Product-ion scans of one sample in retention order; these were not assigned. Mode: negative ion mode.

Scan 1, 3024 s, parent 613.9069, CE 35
{"mass_to_charge": [595.8744,591.4890,569.6808,445.7811,586.8345,578.2396,567.4698,457.5544,546.8259,605.1513,598.4659,546.1094,465.3849,501.5167,516.2851,341.9474],
 "height": [1.00,0.63,0.61,0.35,0.29,0.18,0.17,0.15,0.11,0.10,0.10,0.09,0.09,0.08,0.06,0.06]}

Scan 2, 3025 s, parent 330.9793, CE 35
{"mass_to_charge": [285.0103,313.1651,287.1409,311.3219,251.1581,295.1799,316.0717,271.0149,241.1794,283.8687,235.2676,303.0451,288.0497,286.2166,171.0101,221.2737,289.2582,215.1843,316.7210,156.9084,269.2172,299.0953,276.1889,275.3027,262.8126,228.8221,308.0989,128.9233,256.0351],
 "height": [1.00,0.92,0.14,0.11,0.09,0.09,0.08,0.07,0.07,0.07,0.06,0.06,0.06,0.05,0.05,0.05,0.05,0.05,0.03,0.03,0.03,0.03,0.03,0.02,0.02,0.02,0.02,0.02,0.02]}

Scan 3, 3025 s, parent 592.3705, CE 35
{"mass_to_charge": [533.2679,505.4959,583.1776,545.9033,504.2970,510.6942,280.0410,547.0484,501.4296,528.9807,508.9404,334.2412],
 "height": [1.00,0.18,0.13,0.12,0.06,0.05,0.05,0.03,0.03,0.03,0.02,0.02]}

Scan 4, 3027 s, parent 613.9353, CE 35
{"mass_to_charge": [595.2996,567.8768,581.1348,555.4083,526.3779,466.6586,399.3940,426.7467,572.7288,591.0587,412.3891,310.8907,523.6841,584.1458,354.9077,434.1808,543.1490,327.3796,546.5519],
 "height": [1.00,0.47,0.31,0.29,0.28,0.24,0.20,0.17,0.15,0.14,0.14,0.12,0.12,0.11,0.10,0.10,0.10,0.07,0.06]}

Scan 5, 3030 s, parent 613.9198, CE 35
{"mass_to_charge": [596.1401,585.2976,265.1899,567.7794,439.9549,551.5326,568.4798,593.8961,556.4247,545.1315,529.9666,517.2659,578.2155,420.1973,430.8836,529.2739,283.0150,599.6115,554.4349,541.9097,267.1495],
 "height": [1.00,0.64,0.54,0.53,0.48,0.44,0.28,0.27,0.25,0.22,0.19,0.17,0.16,0.14,0.13,0.13,0.12,0.12,0.11,0.11,0.09]}

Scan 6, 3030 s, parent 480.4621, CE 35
{"mass_to_charge": [462.3128,434.9524,434.0471,457.3276,280.9279,331.0311,439.7600,449.8846,360.9721,420.3449,342.0522,168.9062,418.4633,435.6663,219.2256,465.1500,403.8254,463.2899,314.0870,295.0114,384.2294,445.0117,152.0363,332.0238,412.1350],
 "height": [1.00,0.81,0.76,0.53,0.48,0.44,0.39,0.31,0.29,0.26,0.25,0.20,0.19,0.19,0.18,0.17,0.16,0.16,0.14,0.13,0.12,0.10,0.09,0.08,0.07]}

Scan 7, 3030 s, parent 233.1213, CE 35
{"mass_to_charge": [215.0927,186.9326],
 "height": [1.00,0.02]}

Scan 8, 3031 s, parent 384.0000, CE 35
{"mass_to_charge": [369.0652,370.1310,353.0886,366.1688,365.2089,337.2148,338.1967,354.0134,340.7986,339.0005,321.3594,303.2220],
 "height": [1.00,0.23,0.23,0.13,0.11,0.10,0.09,0.09,0.04,0.03,0.02,0.02]}

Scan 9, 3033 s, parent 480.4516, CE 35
{"mass_to_charge": [434.7182,436.6985,433.9371,412.2892,390.7721,428.4959,459.9459,377.9559,465.1825,239.2623,409.2747,373.9650,219.0572,411.1087,435.4106,463.6959,331.0609,437.4216,469.9100,413.1172,456.9439,442.1349,416.7228,220.0190,462.3304,162.9241,400.4011,441.1421,331.8025,344.0888,213.2587],
 "height": [1.00,0.98,0.75,0.73,0.34,0.34,0.32,0.26,0.26,0.23,0.23,0.21,0.19,0.18,0.18,0.17,0.16,0.16,0.15,0.15,0.15,0.15,0.09,0.09,0.09,0.09,0.09,0.08,0.08,0.06,0.06]}

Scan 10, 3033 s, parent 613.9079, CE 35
{"mass_to_charge": [595.7131,570.1588,567.4160,596.4359,578.1311,347.3300,594.1285,397.2733,550.0948,530.1027,581.6335,572.0269,586.1648,545.9897,497.6074,599.9191,509.1805,551.0808,597.7680,569.0441,455.7173],
 "height": [1.00,0.60,0.56,0.52,0.49,0.42,0.37,0.30,0.28,0.26,0.24,0.23,0.21,0.16,0.15,0.14,0.11,0.11,0.09,0.09,0.08]}

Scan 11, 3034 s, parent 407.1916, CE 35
{"mass_to_charge": [389.0858,361.2297,310.9412,363.2170,378.7305,398.4474,339.1887,384.1085,259.1035,183.2046,155.1175,364.1670,371.0939,366.8863,315.0003,335.0491,348.9723,342.8122,346.3582,350.3495,253.0775],
 "height": [1.00,0.88,0.85,0.47,0.25,0.17,0.17,0.15,0.13,0.13,0.11,0.11,0.10,0.09,0.08,0.08,0.07,0.07,0.06,0.06,0.06]}

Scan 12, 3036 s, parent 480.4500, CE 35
{"mass_to_charge": [434.2703,435.0223,462.1505,330.8846,280.9174,396.2099,457.8792,411.9883,445.1694,463.2278,374.1276,317.2034,381.2050,383.7344,280.0207,439.4713,470.8311,460.1943,390.3468,283.2030,417.9714,406.8894,417.1136,295.0569,437.1903,452.9099,245.2430],
 "height": [1.00,0.67,0.62,0.58,0.51,0.44,0.39,0.33,0.28,0.28,0.23,0.18,0.17,0.16,0.16,0.15,0.13,0.13,0.13,0.13,0.10,0.10,0.09,0.09,0.08,0.08,0.07]}

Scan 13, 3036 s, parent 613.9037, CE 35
{"mass_to_charge": [533.6144,595.8968,570.0725,546.5669,555.6964,524.6760,594.1777,392.2311,563.2476,569.4556,322.3513,539.8572,545.6997,249.2052,459.3163,592.1024,572.4122,466.4189,567.9435],
 "height": [1.00,0.69,0.43,0.41,0.36,0.35,0.31,0.31,0.30,0.28,0.25,0.25,0.23,0.23,0.20,0.20,0.19,0.12,0.12]}

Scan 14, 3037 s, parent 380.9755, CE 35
{"mass_to_charge": [362.4196,363.3080,285.1198,250.0500,361.1732,318.3500,335.2714,341.2195,265.3073,313.0264,351.9048,350.3088,337.4044,277.3428,248.8071,237.1462,233.2112,241.1332,165.2120],
 "height": [1.00,0.92,0.67,0.42,0.20,0.19,0.18,0.17,0.16,0.13,0.13,0.12,0.10,0.09,0.08,0.07,0.06,0.05,0.05]}

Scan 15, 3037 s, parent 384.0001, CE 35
{"mass_to_charge": [369.0124,337.1457,338.2108,369.9463,353.1341,341.2033,366.3694,365.3149,354.0924,340.0466,348.0208,339.1878,282.9485],
 "height": [1.00,0.24,0.19,0.19,0.17,0.12,0.10,0.09,0.07,0.05,0.04,0.03,0.02]}

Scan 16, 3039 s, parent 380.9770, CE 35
{"mass_to_charge": [363.1475,285.0249,362.2827,337.1527,345.2852,321.1443,312.8769,350.9268,334.2579,323.2865,319.0153,353.2155,343.4119,367.1256,168.9872,319.9789,301.0789,361.2422,344.3779,293.0626,283.0588,339.3864,315.3541,230.8585,263.0883,287.2181,309.3584,274.9464,347.3853],
 "height": [1.00,0.80,0.52,0.48,0.22,0.18,0.17,0.17,0.15,0.14,0.14,0.14,0.12,0.12,0.11,0.11,0.11,0.10,0.09,0.09,0.09,0.09,0.09,0.07,0.06,0.06,0.06,0.05,0.05]}

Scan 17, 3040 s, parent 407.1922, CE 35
{"mass_to_charge": [361.2307,259.2987,335.0127,362.1976,370.9276,387.0972,311.0943,389.2554,326.2930,323.1822,339.0379,369.3121,317.2691,373.3474,126.9682,301.3307,363.9590,363.1765,343.1251,330.1982,392.8524,294.0955,367.9045,337.3565,333.3607,359.6712,273.1268,365.1580],
 "height": [1.00,0.44,0.34,0.33,0.31,0.28,0.23,0.17,0.15,0.15,0.14,0.13,0.12,0.12,0.12,0.12,0.11,0.10,0.09,0.09,0.09,0.08,0.08,0.07,0.06,0.06,0.06,0.05]}

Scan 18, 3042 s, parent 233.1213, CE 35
{"mass_to_charge": [215.1942,188.7713,217.1083],
 "height": [1.00,0.03,0.02]}

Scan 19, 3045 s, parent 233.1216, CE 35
{"mass_to_charge": [215.1216,189.1596],
 "height": [1.00,0.02]}

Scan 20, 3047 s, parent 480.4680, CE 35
{"mass_to_charge": [462.2564,435.3468,444.0485,394.0553,385.4361,392.0352,417.0866,252.9737,217.9597,438.9326,281.1995,452.0524,420.0671,434.0382,436.7763,419.3629,333.1026,257.1703,412.8809,384.0063,370.0945,407.2556,354.3797,211.9208],
 "height": [1.00,0.58,0.47,0.39,0.39,0.37,0.35,0.26,0.22,0.18,0.18,0.17,0.14,0.14,0.13,0.12,0.12,0.11,0.10,0.10,0.10,0.09,0.09,0.09]}

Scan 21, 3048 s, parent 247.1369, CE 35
{"mass_to_charge": [229.0853],
 "height": [1.00]}

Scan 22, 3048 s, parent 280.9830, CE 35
{"mass_to_charge": [237.0985,265.1577,263.0174,235.1357,223.0321,245.1763,193.1406,166.9033,253.2523,121.0759,238.9438,221.9402,96.8938],
 "height": [1.00,0.79,0.35,0.30,0.04,0.04,0.04,0.03,0.03,0.02,0.02,0.02,0.02]}

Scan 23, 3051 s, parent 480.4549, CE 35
{"mass_to_charge": [437.0975,444.1298,462.3591,471.0634,422.1063,420.3028,435.2905,390.0920,384.0284,391.4317,461.4861,447.3047,442.0699,259.1414,280.9156,365.6648,416.9765,434.3910,417.8151,331.1848,405.0714,408.4482,308.2901,380.3556,460.7478,435.8988,412.9941,439.8105,362.8224],
 "height": [1.00,0.59,0.47,0.41,0.38,0.32,0.31,0.26,0.21,0.19,0.19,0.18,0.18,0.17,0.17,0.17,0.14,0.14,0.13,0.12,0.12,0.11,0.11,0.10,0.10,0.10,0.09,0.08,0.07]}

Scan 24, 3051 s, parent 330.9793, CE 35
{"mass_to_charge": [313.2573,284.9668,234.8747,312.2711,287.0449,311.1812,251.0518,240.9631,269.2553,295.2023,259.0435,291.0157,282.8553,257.2668,288.0284,143.0891,281.0974,174.2034,258.3236,111.1041,224.2825],
 "height": [1.00,0.54,0.27,0.23,0.16,0.11,0.10,0.10,0.10,0.08,0.08,0.07,0.06,0.06,0.06,0.04,0.04,0.03,0.03,0.03,0.03]}

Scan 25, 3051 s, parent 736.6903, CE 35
{"mass_to_charge": [696.8489,717.7525,696.0748,716.7762,713.6108,709.0314,691.0859,648.4781,462.8659,718.4377,692.3094,728.0691,693.2305,410.2370,689.4267,605.0673],
 "height": [1.00,0.20,0.17,0.14,0.10,0.10,0.09,0.09,0.08,0.06,0.05,0.05,0.04,0.04,0.03,0.03]}

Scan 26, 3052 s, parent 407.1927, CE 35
{"mass_to_charge": [361.3376,311.0220,360.7179,390.1189,258.8362,340.0859,333.1483,372.2936,338.9709,392.0478,278.9940,371.1283,265.8119,321.2981,207.1352,389.0899,388.1480,343.1212,366.9525,220.8582,362.9159,331.3677,373.3659,334.9319,369.2766,370.3470,377.2026,379.8500],
 "height": [1.00,0.84,0.43,0.40,0.34,0.24,0.24,0.22,0.18,0.18,0.18,0.18,0.15,0.15,0.14,0.14,0.13,0.13,0.12,0.11,0.11,0.08,0.08,0.06,0.06,0.06,0.06,0.04]}

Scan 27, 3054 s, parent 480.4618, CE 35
{"mass_to_charge": [434.3711,334.2985,421.1060,281.0755,463.2514,412.0901,357.1911,331.0460,191.2003,461.6533,464.2474,382.3375,407.6830,438.9603,168.8495,406.8373,384.2954,445.9469,460.6947,327.0885,418.4265,420.0043,296.0646,443.9437,431.5299,436.2783],
 "height": [1.00,0.86,0.73,0.62,0.49,0.49,0.45,0.36,0.35,0.33,0.31,0.28,0.28,0.28,0.27,0.27,0.26,0.26,0.25,0.21,0.20,0.20,0.18,0.18,0.17,0.17]}

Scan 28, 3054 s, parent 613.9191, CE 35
{"mass_to_charge": [568.0275,596.1304,333.2581,545.3439,551.8819,585.7734,569.3398,576.1158,312.3885,554.3766,378.2433,523.8460],
 "height": [1.00,0.96,0.24,0.20,0.17,0.15,0.13,0.13,0.10,0.09,0.07,0.06]}

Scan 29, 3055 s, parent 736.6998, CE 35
{"mass_to_charge": [669.1107,671.9659,718.4856,612.1431,431.2669,733.4020,690.0645,692.6611,582.2186],
 "height": [1.00,0.81,0.81,0.28,0.27,0.20,0.19,0.16,0.13]}

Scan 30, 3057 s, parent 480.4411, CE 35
{"mass_to_charge": [462.1054,434.0915,436.9535,281.3088,413.1257,426.9683,444.4099,366.1869,436.2320,384.3436,432.1120,331.8492,416.7415,378.1600,379.2778,354.3125,419.0209,347.2676,412.0688,301.1003,457.0544,400.0675,392.3375,330.6916,352.3421,269.1745,275.1590,406.8908,442.9657,435.0221,333.0744,385.3042],
 "height": [1.00,0.88,0.40,0.39,0.38,0.35,0.34,0.32,0.31,0.25,0.25,0.23,0.22,0.21,0.21,0.20,0.19,0.18,0.17,0.16,0.14,0.14,0.14,0.13,0.12,0.11,0.10,0.10,0.08,0.07,0.07,0.07]}

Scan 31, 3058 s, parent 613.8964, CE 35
{"mass_to_charge": [591.0679,545.1191,593.9883,567.7305,520.8637,595.3588,466.1498,577.5081,314.0591,596.3586,549.6166,530.0524,278.3034,316.1297,605.4772,524.4424,471.3172,604.8759,198.2348,494.3299],
 "height": [1.00,0.64,0.61,0.59,0.36,0.33,0.29,0.26,0.25,0.23,0.19,0.18,0.18,0.15,0.13,0.13,0.11,0.09,0.08,0.06]}

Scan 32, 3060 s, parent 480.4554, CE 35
{"mass_to_charge": [462.0052,281.0031,434.3024,434.9571,362.0414,422.1414,412.7572,462.8532,392.4539,443.0287,357.2916,425.8895,331.0652,218.7790,298.2870,444.2096,351.7419,399.9259,435.8182,166.8124,465.4041,408.0472],
 "height": [1.00,0.78,0.66,0.46,0.40,0.36,0.35,0.34,0.23,0.23,0.22,0.20,0.19,0.18,0.15,0.14,0.09,0.08,0.07,0.07,0.06,0.05]}

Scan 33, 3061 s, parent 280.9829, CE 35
{"mass_to_charge": [265.1523,237.0881,263.1163,235.0267,265.7565,213.0365,194.9834,261.0443,153.1819,240.8369],
 "height": [1.00,0.96,0.67,0.47,0.08,0.05,0.04,0.03,0.02,0.02]}

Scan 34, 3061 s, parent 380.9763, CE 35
{"mass_to_charge": [363.2586,362.1972,336.3902,341.2872,361.0213,337.1386,334.9733,313.2234,169.0916,321.2120,210.9751,372.1490,326.3303,345.3565,278.0215,275.2307,136.1080,281.1362,283.0002,295.1229,301.0258,344.2368,309.2788,319.3730,233.1362],
 "height": [1.00,0.51,0.43,0.24,0.24,0.22,0.19,0.16,0.12,0.11,0.10,0.09,0.09,0.08,0.07,0.07,0.06,0.06,0.06,0.06,0.06,0.05,0.05,0.05,0.04]}

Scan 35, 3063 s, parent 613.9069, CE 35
{"mass_to_charge": [568.0488,486.2734,595.9494,595.1224,323.2284,591.7291,529.3686,415.3759,523.8635,569.5970,482.1453],
 "height": [1.00,0.44,0.22,0.19,0.18,0.10,0.09,0.09,0.07,0.07,0.05]}

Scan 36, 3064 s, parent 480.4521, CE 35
{"mass_to_charge": [462.1418,281.1001,435.9628,437.0379,445.3069,421.8170,393.9429,301.8791,453.0651,444.2554,275.1184,313.0211,462.9405,331.0351,408.9250,413.0604,441.2247,434.1749,419.2387,394.9449,296.0884,385.0201,397.0006],
 "height": [1.00,0.92,0.66,0.33,0.31,0.25,0.21,0.20,0.19,0.18,0.18,0.17,0.17,0.15,0.15,0.13,0.12,0.11,0.11,0.10,0.08,0.08,0.07]}

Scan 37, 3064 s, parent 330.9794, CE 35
{"mass_to_charge": [313.3059,285.0443,287.0473,246.9323,314.9486,180.9342,259.2636,234.9151,310.9584,123.1189,194.8847,297.2504,243.9903,267.7885,237.0413,274.8367,290.9694,263.2024,164.1285,147.0620,198.9598,179.1098,302.9977,215.1070,327.0648,160.0226,316.9526,185.0087,293.1057,279.1324],
 "height": [1.00,0.95,0.35,0.19,0.19,0.14,0.13,0.11,0.07,0.07,0.07,0.07,0.07,0.06,0.06,0.06,0.06,0.06,0.05,0.05,0.05,0.05,0.04,0.04,0.04,0.03,0.03,0.03,0.03,0.03]}

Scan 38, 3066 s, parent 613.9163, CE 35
{"mass_to_charge": [595.4877,537.3191,596.3543,357.3107,489.5563,453.3096,508.2331,519.8746,399.2751,542.5657,569.6226,568.2974,465.6555,584.1462,317.2109,570.9900,498.5615,458.1934],
 "height": [1.00,0.40,0.38,0.27,0.15,0.13,0.13,0.12,0.12,0.12,0.12,0.11,0.11,0.11,0.11,0.09,0.08,0.08]}

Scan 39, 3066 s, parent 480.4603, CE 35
{"mass_to_charge": [436.4283,461.9405,434.4488,433.8183,444.2444,463.2986,460.1052,169.0558,435.8117,465.0682,383.3975,445.0790,384.1068,281.0921,305.1024,417.8862,437.3428,345.1703,331.0399,413.0163],
 "height": [1.00,0.81,0.72,0.64,0.54,0.52,0.51,0.48,0.46,0.35,0.21,0.18,0.16,0.15,0.15,0.13,0.13,0.11,0.11,0.09]}

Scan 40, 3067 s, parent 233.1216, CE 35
{"mass_to_charge": [215.0845,189.1034],
 "height": [1.00,0.02]}

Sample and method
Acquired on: LTQ-FT (Thermo Fisher Scientific)
This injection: blank or medium control
Study: LC-MS analysis of parsley
